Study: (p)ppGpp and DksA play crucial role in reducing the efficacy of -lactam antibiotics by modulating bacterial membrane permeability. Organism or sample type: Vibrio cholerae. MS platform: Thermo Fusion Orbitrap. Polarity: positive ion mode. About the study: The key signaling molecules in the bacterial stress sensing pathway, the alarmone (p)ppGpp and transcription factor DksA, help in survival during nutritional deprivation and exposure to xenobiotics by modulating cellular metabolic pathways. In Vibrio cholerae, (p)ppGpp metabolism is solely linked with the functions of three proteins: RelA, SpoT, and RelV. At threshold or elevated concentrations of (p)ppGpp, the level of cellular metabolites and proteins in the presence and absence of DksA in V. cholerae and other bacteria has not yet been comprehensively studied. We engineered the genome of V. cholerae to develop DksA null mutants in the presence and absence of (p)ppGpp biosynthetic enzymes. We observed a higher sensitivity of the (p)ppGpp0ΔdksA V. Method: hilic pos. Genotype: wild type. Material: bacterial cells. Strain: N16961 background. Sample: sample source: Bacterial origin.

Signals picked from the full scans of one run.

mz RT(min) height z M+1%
244.7870 6.86 1.0e4 - -
274.8264 6.86 1.0e4 - -
293.1748 6.86 1.0e4 - -
144.0478 6.86 9.6e3 - -
139.0754 6.86 8.9e3 - -
125.1074 6.86 8.9e3 - -
176.0932 6.86 8.9e3 - -
256.8339 6.86 8.2e3 - -
218.8599 6.86 7.9e3 - -
350.9580 6.86 7.9e3 - -
294.7899 6.86 7.6e3 - -
334.6934 6.86 7.5e3 - -
155.1431 6.86 7.1e3 - -
318.7195 6.86 7.0e3 - -
320.2878 6.86 6.9e3 - -
170.8544 6.86 6.5e3 - -
268.8314 6.86 6.1e3 - -
157.0608 6.86 6.0e3 - -
131.0816 6.89 1.9e4 - -
296.3061 6.89 1.7e4 - -
148.6567 6.89 1.5e4 - -
192.0689 6.89 1.4e4 - -
205.0860 6.89 9.3e3 - -
289.2375 6.89 8.0e3 - -
353.2224 6.89 6.6e3 - -
102.1278 6.89 6.4e3 - -
158.1652 6.89 6.3e3 - -
229.0585 6.91 6.2e4 - -
267.0144 6.91 3.8e4 - -
89.1075 6.91 3.3e4 - -
129.1023 6.91 3.1e4 - -
217.1547 6.91 2.6e4 - -
199.1693 6.91 1.7e4 - -
217.1071 6.91 1.1e4 - -
246.7841 6.91 9.7e3 - -
114.0663 6.91 8.9e3 - -
142.0863 6.91 8.5e3 - -
306.3003 6.91 7.6e3 - -
419.3157 6.94 5.8e4 - -
464.1432 6.94 2.7e4 1 26
292.7925 6.94 1.3e4 - -
228.8179 6.94 1.1e4 - -
200.8939 6.94 7.8e3 - -
142.0350 6.94 7.2e3 - -
101.0962 6.94 7.0e3 - -
327.0081 6.94 6.9e3 - -
248.1856 6.94 6.4e3 - -
234.8339 6.97 2.8e4 - -
290.8004 6.97 2.5e4 - -
310.7640 6.97 1.9e4 - -
260.7609 6.97 1.8e4 - -
292.7981 6.97 1.4e4 - -
318.7247 6.97 1.3e4 - -
364.7121 6.97 1.1e4 - -
364.7329 6.97 1.1e4 - -
152.8883 6.97 1.1e4 - -
71.0857 6.97 9.7e3 - -
408.7229 6.97 9.3e3 - -
282.8397 6.97 7.4e3 - -
118.0944 6.97 6.5e3 - -
324.7405 7.00 4.9e4 - -
326.7380 7.00 4.0e4 - -
242.7947 7.00 3.3e4 - -
380.7069 7.00 2.6e4 - -
244.7920 7.00 2.3e4 - -
424.6968 7.00 2.2e4 - -
400.6705 7.00 2.0e4 - -
259.2268 7.00 1.5e4 - -
334.7904 7.00 9.3e3 - -
306.7743 7.03 1.0e5 - -
638.7010 7.03 6.8e4 - -
450.7205 7.03 6.7e4 - -
388.7200 7.03 6.2e4 - -
168.8622 7.03 5.7e4 - -
550.6768 7.03 5.5e4 - -
390.7178 7.03 5.2e4 - -
612.6770 7.03 5.2e4 - -
308.7719 7.03 5.2e4 - -
576.7005 7.03 4.9e4 - -
252.8055 7.03 4.8e4 - -
169.0374 7.03 4.6e4 - -
676.6570 7.03 4.5e4 - -
650.6331 7.03 4.3e4 - -
452.7181 7.03 4.0e4 - -
352.7618 7.03 4.0e4 - -
614.6754 7.03 3.5e4 - -
289.1412 7.03 3.4e4 - -
512.7207 7.03 3.2e4 - -
312.8084 7.03 2.1e4 - -
438.7884 7.03 1.9e4 - -
170.8591 7.03 1.8e4 - -
201.0888 7.03 1.8e4 - -
214.8499 7.06 6.0e4 - -
378.7861 7.06 5.6e4 - -
370.7539 7.06 5.3e4 - -
610.6977 7.06 4.2e4 - -
476.7629 7.06 3.9e4 - -
478.7423 7.06 3.8e4 - -
483.0759 7.06 3.6e4 - -
674.6780 7.06 3.3e4 - -
